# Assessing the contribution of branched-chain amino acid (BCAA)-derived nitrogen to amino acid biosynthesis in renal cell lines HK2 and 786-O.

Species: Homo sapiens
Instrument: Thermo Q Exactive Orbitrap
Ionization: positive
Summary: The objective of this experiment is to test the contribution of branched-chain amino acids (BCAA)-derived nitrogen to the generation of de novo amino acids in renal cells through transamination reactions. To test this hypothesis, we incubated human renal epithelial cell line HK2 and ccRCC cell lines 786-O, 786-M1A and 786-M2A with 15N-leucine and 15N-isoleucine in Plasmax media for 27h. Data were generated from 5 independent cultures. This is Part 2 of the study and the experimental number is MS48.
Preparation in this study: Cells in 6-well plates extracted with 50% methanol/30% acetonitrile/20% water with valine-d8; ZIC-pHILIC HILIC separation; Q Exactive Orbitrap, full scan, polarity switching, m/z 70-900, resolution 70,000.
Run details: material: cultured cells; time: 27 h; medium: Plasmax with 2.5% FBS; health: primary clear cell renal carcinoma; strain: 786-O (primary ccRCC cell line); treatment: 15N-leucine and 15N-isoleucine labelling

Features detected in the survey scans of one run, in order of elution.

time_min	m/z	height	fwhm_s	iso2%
20.96	98.984	9.1e5	5	-
21.02	138.144	3.3e6	12	-
21.02	138.645	4.8e5	21	-
21.05	98.984	9.2e5	7	-
21.11	250.050	9.9e5	96	9
21.17	88.075	1.0e6	20	-
21.17	236.112	5.5e5	233	-
21.22	196.080	2.9e5	124	-
21.24	526.430	2.9e5	14	-
21.26	232.190	5.5e5	36	23
21.26	251.175	4.0e5	36	-
21.26	482.404	3.7e5	14	-
21.26	424.362	2.8e5	17	-
21.28	88.075	1.1e6	5	-
21.28	316.187	8.6e5	21	-
21.28	260.221	5.7e5	21	-
21.30	98.984	1.1e6	23	-
21.30	438.378	4.6e5	14	-
21.30	380.336	2.8e5	16	-
21.37	195.122	4.5e5	41	-
21.37	394.352	4.4e5	17	-
21.39	310.234	1.8e6	16	-
21.39	346.031	5.4e5	241	-
21.43	350.325	3.9e5	12	-
21.43	408.367	2.7e5	14	-
21.46	316.284	1.8e6	13	-
21.46	88.075	1.0e6	40	-
21.46	338.266	7.9e5	13	-
21.46	290.185	3.7e5	18	-
21.48	388.226	1.3e6	17	-
21.52	279.158	1.1e6	36	-
21.52	344.315	2.5e5	16	-
21.56	98.984	9.8e5	22	-
21.60	202.180	3.6e5	48	-
21.63	107.617	4.3e5	7	-
21.65	220.169	8.3e5	21	-
21.65	121.615	6.8e5	5	-
21.65	200.201	2.6e5	22	-
21.87	121.966	2.7e5	61	-
21.97	98.984	8.8e5	14	-
22.04	88.075	8.9e5	83	-
22.10	372.231	3.4e5	23	-
22.12	151.032	1.1e6	31	-
22.23	98.984	9.4e5	11	-
22.41	98.984	7.8e5	9	-
22.47	138.144	1.8e6	5	-
22.47	121.615	8.1e5	5	-
22.47	145.151	3.8e5	5	-
22.47	107.617	3.5e5	8	-
22.47	138.645	2.7e5	6	-
22.65	98.984	8.5e5	16	-
22.82	98.984	8.1e5	16	-
22.97	138.144	1.5e6	5	-
22.97	121.615	6.2e5	5	-
23.08	98.984	8.4e5	8	-
23.55	228.268	1.9e6	26	-
23.55	138.144	6.1e5	6	-
23.55	121.615	3.4e5	5	-
23.57	98.984	7.2e5	15	-
23.61	304.299	9.8e5	35	-
23.68	98.984	7.2e5	9	-
23.74	83.060	1.6e6	122	-
23.87	100.112	1.5e6	123	-
23.98	98.984	7.2e5	27	-
24.00	100.112	1.6e6	37	-
24.00	83.060	1.6e6	18	-
24.26	98.984	6.9e5	10	-
24.30	130.159	8.8e5	76	-
24.45	98.984	6.7e5	9	-
24.54	101.071	1.0e6	163	-
24.54	141.113	7.1e5	163	-
24.60	98.984	6.5e5	8	-
24.62	83.060	1.8e6	30	-
24.69	111.066	9.2e5	178	-
24.69	98.984	6.7e5	5	-
24.95	83.060	1.6e6	5	-
